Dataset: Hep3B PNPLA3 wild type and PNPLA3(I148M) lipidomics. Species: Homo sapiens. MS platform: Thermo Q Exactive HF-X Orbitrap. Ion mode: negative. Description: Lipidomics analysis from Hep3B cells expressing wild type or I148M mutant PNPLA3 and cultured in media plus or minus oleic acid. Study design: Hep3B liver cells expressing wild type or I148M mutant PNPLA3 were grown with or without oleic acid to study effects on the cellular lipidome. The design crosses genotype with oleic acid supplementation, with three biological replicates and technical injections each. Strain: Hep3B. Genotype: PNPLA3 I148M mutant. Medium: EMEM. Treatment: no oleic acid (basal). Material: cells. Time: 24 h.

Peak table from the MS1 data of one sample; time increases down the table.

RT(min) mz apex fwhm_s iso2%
12.97 709.647 3.3e5 23 -
12.97 861.546 3.3e5 3 -
12.97 816.571 2.2e5 38 -
12.97 481.333 1.6e5 17 -
12.97 1175.289 1.6e5 6 -
13.00 582.529 3.2e5 19 -
13.01 1500.100 2.4e5 8 -
13.01 303.233 2.1e5 7 -
13.01 473.282 1.7e5 42 -
13.01 1563.113 1.2e5 10 -
13.03 789.507 2.0e5 5 -
13.03 302.828 1.8e5 19 -
13.03 731.622 1.6e5 33 -
13.03 483.442 1.3e5 28 -
13.04 302.833 1.7e5 5 -
13.06 907.629 1.4e5 7 -
13.07 747.617 2.9e5 23 -
13.07 1514.115 1.5e5 10 -
13.09 913.581 3.3e5 7 -
13.09 1562.106 2.8e5 11 -
13.09 664.514 2.3e5 4 -
13.09 481.332 1.4e5 45 -
13.10 701.585 1.8e5 16 -
13.10 964.486 1.2e5 5 -
13.11 652.513 2.3e5 5 -
13.11 784.511 2.0e5 10 -
13.11 1582.091 9.8e4 4 -
13.13 846.548 8.9e4 23 -
13.13 1580.159 7.4e4 6 -
13.14 874.571 9.1e4 26 -
13.14 578.515 8.9e4 4 -
13.16 439.416 2.1e5 105 -
13.16 1327.809 1.5e5 6 -
13.16 1590.165 1.3e5 10 -
13.16 934.535 1.0e5 16 -
13.16 1512.095 6.0e4 10 -
13.16 932.638 5.3e4 5 -
13.17 777.611 3.7e5 10 -
13.17 704.523 3.1e5 9 -
13.17 941.555 6.4e4 15 -
13.17 242.176 5.5e4 18 -
13.19 1564.148 6.9e4 9 -
13.19 904.529 6.9e4 6 -
13.19 764.523 6.7e4 8 -
13.19 761.517 5.8e4 21 -
13.19 211.097 4.7e4 17 -
13.20 935.540 7.9e4 6 -
13.20 207.653 4.3e4 16 -
13.22 834.602 1.3e5 15 -
13.22 705.527 1.1e5 8 -
13.22 831.034 7.3e4 17 -
13.22 757.647 6.5e4 14 -
13.22 772.576 5.9e4 19 -
13.22 823.662 5.9e4 19 -
13.22 914.551 5.6e4 16 -
13.22 207.648 5.4e4 15 -
13.22 248.953 4.9e4 13 -
13.22 1538.117 4.5e4 4 -
13.23 830.500 1.3e5 17 -
13.23 1616.182 1.0e5 10 -
13.24 830.685 1.1e5 14 -
13.24 751.546 8.4e4 7 -
13.24 944.572 5.9e4 16 -
13.24 227.092 5.7e4 18 -
13.24 219.878 4.8e4 22 -
13.26 1379.841 2.9e5 8 32
13.26 1529.134 2.5e5 7 -
13.26 856.529 2.1e5 19 -
13.26 1502.116 1.7e5 9 48
13.26 879.517 1.7e5 11 -
13.26 742.914 1.4e5 10 -
13.26 854.644 1.3e5 15 -
13.26 940.486 1.1e5 9 -
13.26 748.470 9.5e4 9 -
13.26 1596.121 7.8e4 11 -
13.26 812.586 6.8e4 17 -
13.26 645.450 6.2e4 12 -
13.26 207.088 6.2e4 71 -
13.26 737.671 5.9e4 5 -
13.26 837.612 5.6e4 18 -
13.26 426.403 4.7e4 12 -
13.26 657.475 3.9e4 14 -
13.27 872.498 3.0e5 10 -
13.27 1486.084 1.9e5 6 42
13.27 946.501 1.0e5 12 -
13.27 826.501 1.0e5 14 -
13.27 843.545 1.0e5 8 -
13.27 742.185 9.1e4 9 -
13.27 1044.856 8.0e4 21 -
13.27 302.830 5.0e4 36 -
13.29 801.573 2.6e5 13 -
13.29 1509.072 8.1e4 4 -
13.29 221.879 4.1e4 12 -
13.30 1192.757 3.1e5 7 24
13.30 878.514 3.1e5 10 -
13.30 214.135 1.8e5 115 -
13.30 960.551 1.3e5 19 -
13.30 860.542 5.6e4 4 -
13.30 749.488 4.7e4 7 -
13.32 853.644 2.3e5 14 -
13.32 859.584 1.3e5 12 -
13.32 736.681 1.1e5 9 -
13.32 214.373 9.8e4 10 -
13.32 1017.838 7.5e4 23 -
13.32 854.544 4.6e4 5 -
13.32 869.563 4.5e4 7 -
13.33 840.575 2.1e5 13 -
13.33 966.566 1.8e5 27 -
13.33 842.591 1.4e5 16 -
13.33 830.665 6.1e4 8 -
13.33 1098.861 4.2e4 7 -
13.35 915.599 2.9e5 8 23
13.35 901.584 7.6e4 7 -
13.35 715.613 7.1e4 17 48
13.36 940.551 1.2e5 28 -
13.36 800.560 1.1e5 9 -
13.36 1019.538 8.1e4 4 -
13.36 961.553 6.3e4 16 -
13.36 904.602 6.3e4 4 -
13.36 825.635 6.1e4 16 -
13.36 847.584 6.0e4 12 -
13.36 879.594 5.2e4 12 -
13.36 1633.131 4.4e4 4 -
13.36 595.326 4.3e4 10 -
13.36 1676.177 4.0e4 6 -
13.38 843.594 1.4e5 16 -
13.38 1025.556 9.2e4 6 -
13.38 868.608 9.1e4 26 -
13.38 622.542 7.5e4 6 -
13.38 690.530 6.4e4 6 -
13.38 1035.559 4.4e4 5 -
13.38 787.534 4.4e4 11 -
13.39 860.591 7.1e4 9 -
13.39 1269.751 7.0e4 5 -
13.39 791.619 6.8e4 20 -
13.39 816.636 4.5e4 7 -
13.39 841.625 4.1e4 7 -
13.39 265.148 4.0e4 18 -
13.40 762.601 1.9e5 15 -
13.40 777.637 1.7e5 7 -
13.40 829.583 1.3e5 32 -
13.40 811.580 1.1e5 15 -
13.40 214.378 7.8e4 12 -
13.40 903.598 7.0e4 13 -
13.40 1345.798 6.1e4 6 -
13.40 1028.538 6.0e4 13 -
13.40 1008.540 5.2e4 12 -
13.40 764.522 5.0e4 33 -
13.42 862.598 1.9e5 14 -
13.42 842.533 1.2e5 6 -
13.42 967.570 1.0e5 22 -
13.42 873.670 6.5e4 14 -
13.42 1034.554 5.4e4 23 -
13.42 484.445 4.7e4 18 -
13.43 877.583 1.1e5 10 -
13.43 878.589 1.0e5 28 -
13.43 822.528 7.7e4 9 -
13.43 743.590 4.0e4 13 -
13.45 935.539 4.7e4 11 -
13.45 910.520 4.1e4 6 -
13.47 1150.747 2.6e5 7 23
13.47 697.469 4.3e4 6 -
13.47 1380.844 4.1e4 9 -
13.48 212.979 2.9e5 294 -
13.48 1353.826 2.8e5 7 30
13.48 848.543 7.0e4 10 -
13.48 1421.813 4.9e4 5 -
13.50 869.610 6.7e4 18 -
13.50 1166.743 5.4e4 5 -
13.50 629.481 5.3e4 6 -
13.51 1454.874 8.0e4 8 -
13.52 1030.705 2.1e5 7 27
13.52 1127.740 5.3e4 6 -
13.54 704.524 2.1e5 8 -
13.54 906.623 1.9e5 15 -
13.54 904.620 1.7e5 9 -
13.54 861.566 5.7e4 5 -
13.54 786.612 4.8e4 8 -
13.54 1022.553 4.3e4 12 -
13.56 229.144 4.0e4 18 -
13.57 1247.800 4.6e4 4 -
13.59 674.514 6.1e4 9 -
13.60 886.581 3.6e5 27 -
13.60 1251.794 2.1e5 5 23
13.60 1066.673 1.7e5 8 28
13.60 913.600 1.2e5 22 -
13.60 655.496 1.0e5 10 -
13.62 824.543 2.4e5 14 -
13.62 892.531 9.2e4 11 -
13.62 950.609 7.7e4 22 -
13.62 610.542 6.9e4 7 -
13.62 808.565 5.4e4 5 -
13.62 687.522 3.9e4 6 -
13.63 841.647 2.5e5 19 -
13.63 637.506 4.8e4 4 -
13.65 860.543 2.0e5 8 -
13.65 874.609 1.0e5 6 -
13.65 863.562 7.4e4 16 -
13.65 681.512 4.5e4 10 -
13.66 884.630 2.4e5 20 -
13.66 799.531 1.3e5 11 -
13.66 972.519 1.2e5 9 -
13.66 941.613 1.2e5 7 -
13.66 966.501 9.0e4 9 -
13.66 568.532 8.1e4 7 -
13.66 1542.147 7.6e4 7 -
13.66 928.530 6.8e4 7 -
13.66 768.962 6.2e4 10 -
13.66 1569.166 5.3e4 5 -
13.66 645.151 5.3e4 14 -
13.66 1562.116 4.4e4 5 -
13.66 1040.505 3.9e4 13 -
13.68 1464.894 2.5e5 6 44
13.68 898.515 2.2e5 6 -
13.68 912.596 1.7e5 21 -
13.68 759.569 1.2e5 16 -
13.68 882.543 9.9e4 8 -
13.68 954.568 8.7e4 29 -
13.68 774.800 7.8e4 5 -
13.68 762.388 6.6e4 6 -
13.68 860.498 5.4e4 10 -
13.68 1500.102 4.9e4 7 -
13.68 1527.118 4.0e4 11 -
13.69 904.531 2.6e5 8 21
13.69 924.595 2.2e5 21 18
13.69 862.558 1.2e5 16 -
13.69 852.517 9.3e4 7 -
13.69 1538.118 7.8e4 5 -
13.69 948.551 5.5e4 20 -
13.69 1580.167 5.3e4 12 -
13.69 951.614 5.3e4 23 -
13.69 1244.751 5.2e4 6 -
13.69 844.534 4.9e4 22 -
13.69 826.517 4.6e4 5 -
13.71 798.528 2.8e5 11 -
13.71 214.373 9.4e4 7 -
13.71 866.516 8.9e4 11 -
13.71 768.169 6.0e4 9 -
13.71 992.582 5.4e4 39 -
13.71 1568.164 5.1e4 10 -
13.71 967.505 5.1e4 6 -
13.71 1034.487 4.9e4 12 -
13.72 1004.691 4.2e4 7 -
13.74 888.581 6.4e4 29 -
13.75 807.574 3.3e5 8 -
13.75 894.624 7.8e4 19 -
13.77 980.584 5.8e4 22 -
13.78 903.598 2.2e5 6 16
13.79 792.577 3.8e5 12 -
13.79 1367.840 1.7e5 7 29
13.79 895.627 4.9e4 20 -
13.81 1133.705 5.9e4 12 -
13.81 1329.802 5.0e4 4 -
13.82 1180.759 1.0e5 8 -
13.82 886.521 5.1e4 10 -
13.84 818.535 1.2e5 6 -
13.84 702.542 1.1e5 25 -
13.84 843.645 5.1e4 9 -
13.84 1008.901 4.0e4 15 -
13.85 838.598 2.0e5 17 -
13.85 795.636 7.2e4 10 -
13.85 407.169 6.9e4 34 -
13.85 1399.868 5.9e4 7 -
13.85 891.682 5.6e4 10 -
13.85 819.533 5.2e4 9 -
13.85 743.634 4.0e4 29 -
13.87 1014.710 1.8e5 6 18
13.87 1480.889 1.4e5 6 60
13.87 594.547 9.4e4 6 -
13.87 666.510 7.5e4 74 -
13.87 657.475 5.7e4 28 -
13.87 962.679 5.4e4 7 -
13.87 662.535 5.0e4 6 -
13.89 1438.878 2.3e5 6 47
13.89 848.543 1.9e5 7 -
13.89 803.565 1.8e5 64 -
13.89 868.606 1.7e5 18 -
13.89 1176.762 1.2e5 7 -
13.89 241.996 9.5e4 44 -
13.89 214.375 6.3e4 17 -
13.89 916.532 4.7e4 8 -
13.90 1249.309 9.0e4 6 44
13.90 1218.733 6.5e4 5 -
13.91 564.536 3.1e5 7 -
13.91 627.532 2.0e5 7 -
13.91 1247.309 6.1e4 9 -
13.91 1316.296 5.3e4 7 66
13.91 703.548 5.0e4 16 -
13.93 840.575 3.8e5 13 19
13.93 600.513 2.9e5 7 30
13.93 866.590 2.5e5 16 -
13.93 724.521 1.2e5 7 -
13.93 888.678 5.2e4 6 -
13.94 765.585 2.2e5 22 -
13.94 783.573 2.1e5 12 -
13.94 864.613 1.6e5 29 -
13.94 636.559 6.2e4 10 -
13.96 1277.809 2.1e5 7 43
13.96 704.547 5.1e4 13 -
13.98 378.918 6.4e4 34 -
13.99 870.623 1.9e5 29 -
13.99 316.948 8.3e4 30 -
14.01 1050.677 1.9e5 7 26
14.01 228.905 1.7e5 14 -
14.01 236.930 6.8e4 38 -
14.01 294.952 4.2e4 34 -
14.02 300.096 1.0e5 31 -
14.02 1303.786 7.1e4 6 -
14.04 232.986 8.1e4 23 -
14.04 304.914 7.8e4 68 -
14.04 264.934 6.8e4 64 -
14.04 766.586 5.6e4 19 -
14.04 624.558 4.9e4 6 -
14.04 692.545 4.9e4 6 -
14.04 1341.825 4.9e4 11 -
14.04 250.965 4.5e4 55 -
14.04 446.906 4.2e4 29 -
14.05 329.033 1.6e5 33 -
14.05 271.016 1.6e5 16 -
14.05 299.919 1.5e5 33 -
14.05 212.910 1.2e5 23 -
14.05 929.614 6.5e4 6 -
14.05 216.879 5.0e4 30 -
14.05 1494.905 4.1e4 4 -
14.07 868.653 1.9e5 7 13
14.07 384.935 1.4e5 19 -
14.07 310.931 1.0e5 41 -
14.07 822.595 7.0e4 7 -
14.07 219.878 6.3e4 31 -
14.07 1159.719 5.8e4 10 -
14.07 822.647 4.1e4 7 -
14.08 862.608 1.8e5 7 -
14.08 904.619 1.1e5 7 -
14.08 222.878 9.3e4 30 -
14.08 220.877 6.0e4 33 -
14.08 742.632 5.2e4 41 -
14.08 858.579 5.0e4 13 -
14.08 234.929 4.4e4 28 -
14.10 249.964 2.2e5 51 -
14.10 816.614 1.4e5 25 -
14.10 988.694 1.2e5 7 26
14.10 736.585 8.3e4 32 -
14.10 204.940 4.9e4 41 -
14.12 930.546 1.7e5 7 17
14.12 753.577 1.7e5 11 -
14.12 685.589 1.6e5 14 -
14.12 924.530 1.2e5 6 -
14.12 719.586 8.0e4 27 -
14.12 1126.747 4.9e4 7 -
14.12 908.557 4.5e4 6 -
14.12 359.071 4.2e4 17 -
14.13 998.534 8.4e4 7 -
14.13 992.517 5.9e4 7 -
14.13 1291.826 5.8e4 7 -
14.13 1060.504 5.2e4 5 -
14.13 861.593 4.6e4 26 -
14.14 752.561 9.3e4 7 -
14.14 918.616 7.9e4 11 -
14.14 763.604 7.8e4 26 -
14.16 662.573 2.6e5 6 -
14.16 730.565 1.7e5 6 -
14.16 912.575 6.5e4 5 -
14.16 772.571 5.5e4 4 -
14.16 733.607 4.6e4 10 -
14.16 583.530 4.5e4 13 -
14.16 878.532 4.1e4 6 -
14.17 904.531 3.3e5 6 -
14.17 859.585 2.0e5 26 -
14.17 898.514 1.6e5 7 -
14.17 972.519 1.4e5 6 -
14.17 932.639 1.1e5 14 -
14.17 966.500 8.9e4 7 -
14.17 737.581 7.6e4 16 -
14.17 202.928 7.6e4 42 -
14.17 882.543 7.1e4 7 -
14.17 852.518 6.0e4 7 -
14.17 768.951 5.8e4 6 -
14.17 853.526 5.7e4 6 -
14.17 1034.487 5.3e4 5 -
14.17 685.506 4.3e4 17 -
14.17 959.586 4.1e4 5 -
14.19 865.580 2.3e5 6 -
14.19 777.634 1.8e5 20 16
14.19 811.581 1.1e5 18 -
14.19 1075.885 6.1e4 6 -
14.19 1538.116 5.9e4 4 -
14.19 1466.837 5.3e4 5 -
14.19 774.800 4.5e4 5 -
14.19 215.092 4.3e4 10 -
14.19 762.385 4.1e4 6 -
14.21 1095.853 2.2e5 16 31
14.21 1351.846 1.1e5 7 35
14.21 1040.505 5.7e4 6 -
14.21 825.634 5.6e4 16 -
14.21 629.443 4.9e4 38 -
14.22 1164.762 3.0e5 6 28
14.22 840.613 2.7e5 12 21
14.22 1024.661 1.6e5 7 43
14.22 1464.892 1.0e5 7 -
14.22 214.377 8.1e4 17 -
